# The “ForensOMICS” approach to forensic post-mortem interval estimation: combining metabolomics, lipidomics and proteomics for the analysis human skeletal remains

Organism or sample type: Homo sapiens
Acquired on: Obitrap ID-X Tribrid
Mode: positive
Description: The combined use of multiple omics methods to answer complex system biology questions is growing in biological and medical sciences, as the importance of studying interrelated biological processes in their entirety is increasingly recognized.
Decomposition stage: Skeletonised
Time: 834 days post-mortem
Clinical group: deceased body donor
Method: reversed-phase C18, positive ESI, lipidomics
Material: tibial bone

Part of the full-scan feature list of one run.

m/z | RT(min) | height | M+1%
1140.819 | 12.05 | 4.9e5 | 61
732.600 | 12.05 | 4.7e5 | 68
621.771 | 12.05 | 4.5e5 | -
554.426 | 12.05 | 3.7e5 | -
943.843 | 12.05 | 3.6e5 | 63
887.610 | 12.05 | 3.3e5 | -
510.401 | 12.05 | 3.1e5 | -
804.567 | 12.05 | 3.0e5 | -
913.797 | 12.05 | 3.0e5 | -
909.621 | 12.05 | 2.8e5 | -
568.479 | 12.05 | 2.8e5 | -
651.456 | 12.05 | 2.8e5 | 75
746.527 | 12.05 | 2.7e5 | -
504.703 | 12.05 | 2.6e5 | -
760.631 | 12.05 | 2.4e5 | 45
922.786 | 12.11 | 9.6e5 | 74
902.127 | 12.11 | 7.8e5 | -
1037.775 | 12.11 | 7.1e5 | -
876.662 | 12.11 | 6.8e5 | 42
1096.792 | 12.11 | 5.8e5 | 77
660.517 | 12.11 | 4.3e5 | -
965.718 | 12.11 | 4.2e5 | -
833.639 | 12.11 | 3.5e5 | -
668.984 | 12.11 | 3.3e5 | -
789.612 | 12.11 | 3.1e5 | -
896.769 | 12.11 | 2.9e5 | -
484.382 | 12.11 | 2.9e5 | -
949.802 | 12.11 | 2.8e5 | -
948.802 | 12.11 | 2.7e5 | -
729.592 | 12.11 | 2.7e5 | -
508.458 | 12.11 | 2.6e5 | -
392.375 | 12.11 | 2.6e5 | -
686.505 | 12.11 | 2.5e5 | -
498.401 | 12.11 | 2.4e5 | -
558.448 | 12.11 | 2.3e5 | -
685.566 | 12.11 | 2.2e5 | -
506.393 | 12.11 | 2.2e5 | -
736.754 | 12.14 | 3.3e5 | 58
839.710 | 12.19 | 6.9e5 | 55
813.694 | 12.19 | 3.8e5 | 61
